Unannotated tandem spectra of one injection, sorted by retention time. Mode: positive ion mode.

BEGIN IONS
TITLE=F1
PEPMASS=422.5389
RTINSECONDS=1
112.992 17
116.986 23
131.001 73
149.010 100
150.015 15
167.019 53
393.971 21
END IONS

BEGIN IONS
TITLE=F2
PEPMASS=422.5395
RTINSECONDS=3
112.990 15
119.003 14
131.002 89
149.012 100
167.021 60
331.953 21
377.019 15
END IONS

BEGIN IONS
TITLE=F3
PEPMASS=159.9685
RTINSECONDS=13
84.960 7
85.013 33
86.015 7
86.993 44
103.024 80
104.025 12
105.003 37
105.022 9
113.009 14
115.025 30
121.034 77
122.036 8
123.013 21
131.018 17
133.035 100
135.031 8
149.027 17
151.044 50
END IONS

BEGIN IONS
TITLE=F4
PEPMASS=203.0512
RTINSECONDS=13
84.958 7
105.002 8
121.034 7
126.972 10
131.018 8
134.999 10
136.046 14
136.995 6
144.983 12
146.980 10
151.044 8
153.008 20
156.973 6
162.993 100
163.994 19
164.992 31
174.984 13
181.002 14
END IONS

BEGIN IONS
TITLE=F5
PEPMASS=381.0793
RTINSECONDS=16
138.035 7
156.035 5
161.031 5
171.034 5
191.040 9
192.046 13
200.044 22
201.051 27
202.060 8
203.052 96
204.058 9
205.062 11
219.023 9
290.068 4
381.079 100
END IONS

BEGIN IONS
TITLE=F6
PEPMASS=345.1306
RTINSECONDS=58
132.043 32
134.058 8
150.055 8
151.060 11
185.113 28
194.065 12
195.073 6
231.074 6
232.110 8
242.091 10
257.102 12
259.119 23
284.114 36
285.112 6
302.123 48
303.126 7
327.121 38
345.131 100
END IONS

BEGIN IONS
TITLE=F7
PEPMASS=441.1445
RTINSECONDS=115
105.058 7
106.066 31
107.071 13
118.066 8
122.061 8
124.088 24
204.042 52
220.095 10
236.091 10
238.106 19
252.086 100
253.092 15
254.102 63
255.108 12
268.080 10
270.097 12
318.063 17
441.143 69
END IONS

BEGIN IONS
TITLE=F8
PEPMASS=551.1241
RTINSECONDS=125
135.044 6
145.027 5
163.038 100
164.042 10
231.018 3
273.028 5
411.061 11
429.070 12
END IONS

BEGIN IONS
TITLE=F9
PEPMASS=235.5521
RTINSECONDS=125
89.040 11
117.033 19
124.994 7
134.976 5
135.044 54
143.003 13
145.027 10
161.012 13
163.038 100
164.042 15
170.995 6
179.022 9
187.027 8
203.022 7
231.012 11
END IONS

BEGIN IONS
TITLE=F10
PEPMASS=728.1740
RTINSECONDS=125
163.039 89
164.042 10
355.102 15
374.076 6
375.127 7
377.084 100
378.088 13
585.114 5
END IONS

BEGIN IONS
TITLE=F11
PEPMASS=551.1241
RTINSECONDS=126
135.043 7
145.027 6
163.038 100
164.040 10
231.017 4
249.027 4
273.028 6
374.078 3
393.049 5
405.071 4
411.059 10
429.069 13
430.073 3
END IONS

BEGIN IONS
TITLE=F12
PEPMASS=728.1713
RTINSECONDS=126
163.038 86
164.041 9
355.102 15
374.077 9
375.125 6
377.084 100
378.088 13
585.113 5
END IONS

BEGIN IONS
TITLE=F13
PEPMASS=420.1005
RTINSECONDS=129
131.001 5
135.043 6
145.027 6
149.011 5
163.037 100
164.043 12
166.999 4
185.013 4
203.023 5
213.007 6
231.017 6
250.052 4
255.012 6
273.024 12
341.050 4
359.059 5
369.050 4
411.058 6
END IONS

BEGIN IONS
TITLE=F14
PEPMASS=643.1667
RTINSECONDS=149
123.043 22
199.040 11
201.053 16
203.034 61
207.065 14
227.032 47
233.045 18
239.031 35
245.044 20
257.045 30
281.044 100
282.046 20
299.055 47
387.081 15
391.082 12
409.095 12
433.092 38
451.103 29
END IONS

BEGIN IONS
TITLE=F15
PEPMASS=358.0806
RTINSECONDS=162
91.053 4
119.049 19
124.991 4
143.001 5
145.028 13
147.043 100
148.047 9
161.011 4
177.053 26
215.050 4
231.019 3
239.023 5
249.033 3
257.033 15
END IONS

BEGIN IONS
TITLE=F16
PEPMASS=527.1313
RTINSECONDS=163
119.049 9
147.043 100
148.046 11
231.012 3
257.031 9
361.089 3
377.056 5
395.064 7
413.074 19
414.079 7
END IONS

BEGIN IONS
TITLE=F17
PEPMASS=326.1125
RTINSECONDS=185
85.030 15
98.975 36
116.987 25
134.996 10
158.996 32
177.008 30
183.047 11
189.007 11
223.099 15
225.079 18
241.112 15
243.089 27
265.110 47
267.091 34
283.123 12
285.100 100
286.103 16
309.101 17
END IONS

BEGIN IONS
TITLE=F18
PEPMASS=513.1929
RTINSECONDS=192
97.028 5
137.094 5
161.099 5
222.069 5
265.080 5
443.125 12
513.194 100
END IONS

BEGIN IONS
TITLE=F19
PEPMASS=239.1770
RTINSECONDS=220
111.057 27
120.061 47
126.062 11
129.067 26
143.038 12
157.053 35
161.049 24
171.070 17
175.065 58
175.117 13
185.086 26
189.080 25
193.075 88
203.094 74
207.089 45
219.086 12
221.105 100
237.101 18
END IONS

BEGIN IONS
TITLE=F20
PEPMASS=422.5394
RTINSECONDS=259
100.994 11
131.002 100
149.013 82
167.022 35
413.977 11
END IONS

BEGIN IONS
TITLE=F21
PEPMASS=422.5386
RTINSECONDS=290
131.001 100
149.012 92
167.023 72
185.042 20
END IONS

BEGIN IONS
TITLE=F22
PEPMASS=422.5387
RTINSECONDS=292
98.975 23
131.001 81
149.011 100
167.021 42
185.029 16
203.049 15
END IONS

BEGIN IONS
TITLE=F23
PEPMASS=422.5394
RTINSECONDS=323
98.976 13
119.004 15
131.001 58
149.012 100
167.021 19
365.113 15
393.971 19
END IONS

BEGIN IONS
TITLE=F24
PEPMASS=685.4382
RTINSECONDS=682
132.988 3
135.002 6
193.006 2
365.103 3
497.270 2
685.439 100
END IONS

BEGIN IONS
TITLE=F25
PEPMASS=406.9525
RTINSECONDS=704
132.987 26
135.002 100
158.961 6
184.981 17
270.978 7
END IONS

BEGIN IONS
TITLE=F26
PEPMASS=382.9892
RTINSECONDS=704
132.985 16
135.002 100
179.027 22
184.981 7
203.053 8
205.065 5
END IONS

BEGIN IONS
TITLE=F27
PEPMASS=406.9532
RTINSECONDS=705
132.985 31
135.002 100
184.977 11
203.054 10
270.978 6
END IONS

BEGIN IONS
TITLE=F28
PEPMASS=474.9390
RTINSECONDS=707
90.977 10
132.986 25
135.003 100
158.967 12
184.979 18
185.041 10
200.978 5
203.052 12
224.974 5
226.949 10
268.959 8
365.105 31
473.274 6
473.344 16
END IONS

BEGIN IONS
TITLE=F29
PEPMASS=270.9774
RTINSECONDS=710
104.992 10
116.993 6
132.986 35
135.002 100
203.051 13
205.069 6
230.140 7
END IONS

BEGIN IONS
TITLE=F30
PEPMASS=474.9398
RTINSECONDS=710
132.986 21
135.002 100
136.007 5
156.983 6
158.962 12
184.980 10
185.036 5
200.976 8
203.054 25
226.951 14
227.049 5
270.982 8
365.104 28
473.301 5
473.348 20
END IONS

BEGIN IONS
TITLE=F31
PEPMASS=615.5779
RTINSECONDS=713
129.986 4
132.985 15
135.002 29
158.964 5
179.029 5
270.976 4
296.990 4
615.581 100
END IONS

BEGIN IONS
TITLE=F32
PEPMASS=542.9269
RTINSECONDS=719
90.974 5
132.988 26
135.002 100
136.005 5
158.964 17
184.979 8
200.977 6
203.049 7
226.952 5
270.975 28
296.993 6
365.107 31
END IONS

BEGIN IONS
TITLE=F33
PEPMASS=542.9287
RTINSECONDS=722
90.977 4
132.987 16
135.002 100
158.963 12
184.980 10
185.044 7
200.976 5
203.049 7
226.951 7
270.976 22
296.993 6
365.106 26
END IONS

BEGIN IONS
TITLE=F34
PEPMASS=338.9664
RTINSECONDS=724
132.985 15
135.002 100
158.963 6
203.050 12
205.065 6
END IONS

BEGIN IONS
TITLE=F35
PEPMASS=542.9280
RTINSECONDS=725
90.977 7
132.987 10
135.002 100
136.007 6
158.963 15
184.888 4
184.978 6
185.044 4
200.973 5
203.052 11
226.949 11
268.957 6
270.977 28
365.103 41
END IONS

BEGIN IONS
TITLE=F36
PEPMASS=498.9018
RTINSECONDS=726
90.977 41
135.002 11
158.963 56
159.969 7
165.015 4
184.886 5
184.978 7
185.042 11
203.052 36
226.952 36
296.898 4
296.992 5
365.105 100
366.107 10
END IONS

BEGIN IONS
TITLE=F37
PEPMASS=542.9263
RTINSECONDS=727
90.980 6
132.988 12
135.003 100
150.997 3
158.963 15
185.043 5
200.951 6
202.987 4
203.050 11
226.949 7
270.979 26
365.106 35
366.106 5
END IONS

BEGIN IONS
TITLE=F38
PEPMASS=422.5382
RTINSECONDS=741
98.974 14
131.001 86
149.013 100
167.023 35
247.906 21
271.920 11
415.969 10
END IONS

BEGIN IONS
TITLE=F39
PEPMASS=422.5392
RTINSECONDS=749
98.975 19
131.002 100
149.012 94
167.022 50
185.032 22
245.912 15
247.904 42
264.913 14
311.947 13
END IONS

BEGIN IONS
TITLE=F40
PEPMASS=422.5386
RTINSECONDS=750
112.989 21
131.001 68
149.012 100
167.022 66
234.899 10
247.908 14
265.916 12
291.935 13
318.992 11
331.951 15
351.959 13
393.971 13
END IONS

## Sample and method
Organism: Malus domestica
MS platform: maXis
Study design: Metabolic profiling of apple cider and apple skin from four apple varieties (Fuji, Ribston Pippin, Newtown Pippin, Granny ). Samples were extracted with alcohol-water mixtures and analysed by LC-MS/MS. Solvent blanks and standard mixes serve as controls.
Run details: material: apple cider; strain: Ribston Pippin
Accession: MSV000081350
